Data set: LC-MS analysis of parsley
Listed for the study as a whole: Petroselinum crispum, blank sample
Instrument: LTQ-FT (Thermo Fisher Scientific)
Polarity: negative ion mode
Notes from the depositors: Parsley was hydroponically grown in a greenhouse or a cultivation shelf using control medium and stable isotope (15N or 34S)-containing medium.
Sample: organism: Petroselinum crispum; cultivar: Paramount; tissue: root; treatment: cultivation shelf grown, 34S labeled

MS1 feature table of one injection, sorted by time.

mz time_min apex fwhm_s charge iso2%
477.1615 34.03 1.4e4 27 - -
887.3024 34.03 1.4e4 11 - -
889.3332 34.06 1.6e4 23 1 -
539.1983 34.06 1.2e4 27 1 -
503.1408 34.10 5.5e4 29 1 -
601.0883 34.10 5.0e4 16 1 -
903.2768 34.10 3.5e4 27 1 -
513.2190 34.10 2.1e4 31 1 -
731.2037 34.10 1.8e4 15 1 -
457.1351 34.10 1.7e4 29 1 -
285.0616 34.10 1.7e4 13 - -
1013.3152 34.10 1.3e4 13 1 -
579.1568 34.14 2.0e4 31 - -
934.2833 34.14 1.4e4 11 1 -
508.1309 34.14 1.2e4 29 - -
863.2834 34.18 5.1e4 15 1 13
648.2145 34.21 2.0e4 13 1 -
665.2296 34.21 1.3e4 11 - -
570.2405 34.28 1.9e4 15 - -
393.1766 34.31 5.4e4 15 1 -
613.1773 34.31 3.7e4 28 1 -
728.2120 34.31 2.7e4 20 1 -
430.1567 34.31 2.1e4 17 1 -
887.3036 34.31 1.8e4 10 1 13
582.1676 34.35 1.4e4 13 1 -
463.1458 34.38 6.5e4 17 1 -
695.2401 34.42 4.4e4 20 1 -
503.1772 34.42 1.8e4 26 1 -
480.1361 34.42 1.5e4 15 - -
717.2244 34.50 3.4e4 12 1 -
525.2193 34.50 1.5e4 22 - -
539.2345 34.54 1.3e4 18 1 -
502.1569 34.58 2.5e4 16 1 -
963.2989 34.58 2.0e4 12 1 -
525.1617 34.62 3.1e4 31 1 -
536.1245 34.62 2.9e4 29 1 -
583.2033 34.69 1.8e4 49 - -
493.1926 34.69 1.7e4 27 1 -
407.0454 34.73 3.8e4 15 1 -
362.0728 34.73 1.5e4 31 1 -
585.1825 34.73 1.4e4 18 1 -
1027.2944 34.76 2.6e4 19 1 -
517.1564 34.80 3.7e4 31 1 -
741.2459 34.83 2.5e4 13 1 -
1145.3231 34.83 1.6e4 15 1 -
654.1510 34.83 1.6e4 11 1 -
345.0827 34.87 1.9e4 31 1 -
429.1404 34.91 2.6e4 22 1 -
847.2882 34.91 1.9e4 24 - -
593.2088 34.94 5.6e4 26 1 4
965.3154 34.94 3.1e4 15 1 17
395.1684 35.02 1.6e4 22 - -
665.2131 35.02 1.5e4 22 1 -
517.1200 35.13 2.3e4 22 1 -
561.1462 35.13 2.2e4 16 1 -
1331.4703 35.21 3.4e4 20 1 -
539.1981 35.28 1.5e4 25 1 -
495.1719 35.32 2.3e4 24 1 -
478.2031 35.32 1.7e4 20 1 -
589.1774 35.35 1.4e4 31 1 -
227.0772 35.39 1.2e4 29 - -
531.1720 35.43 2.8e4 29 1 -
661.1981 35.46 7.6e4 18 1 14
285.0616 35.46 1.8e4 20 1 -
587.2556 35.50 2.0e4 16 1 -
659.2405 35.50 1.9e4 20 1 -
673.2921 35.54 7.2e4 14 1 -
455.1770 35.54 2.2e4 22 1 -
549.1251 35.54 1.3e4 24 1 -
442.1566 35.57 2.3e4 18 1 -
901.2260 35.57 2.1e4 16 1 14
605.2089 35.57 1.9e4 16 1 -
519.1718 35.61 1.9e4 28 - -
523.2034 35.61 1.9e4 27 1 -
497.2240 35.65 1.7e4 16 1 -
361.1503 35.69 5.0e4 18 1 -
787.1935 35.69 1.8e4 16 1 -
619.1516 35.69 1.3e4 22 1 -
547.1306 35.80 5.2e4 26 1 -
529.2502 35.80 1.6e4 17 1 -
591.1566 35.83 1.5e4 28 - -
795.3294 35.90 4.4e4 11 1 10
857.1997 35.90 1.4e4 15 - -
509.2240 35.98 2.0e4 16 1 -
727.2086 36.01 1.8e4 25 1 -
941.3508 36.05 5.8e4 22 1 14
810.3116 36.05 4.2e4 27 1 -
915.2780 36.05 3.5e4 24 1 15
833.3088 36.05 1.4e4 18 1 -
705.2610 36.09 3.0e4 22 1 -
751.2667 36.09 2.0e4 16 1 -
437.0560 36.13 4.9e4 18 1 -
647.2193 36.13 3.1e4 23 1 -
741.1880 36.13 2.7e4 16 1 -
415.0882 36.13 2.2e4 18 1 -
967.4347 36.13 2.1e4 46 - -
750.2117 36.13 1.7e4 98 - -
388.0885 36.13 1.6e4 31 1 -
677.1931 36.16 5.3e4 24 1 8
935.2466 36.16 3.4e4 16 1 9
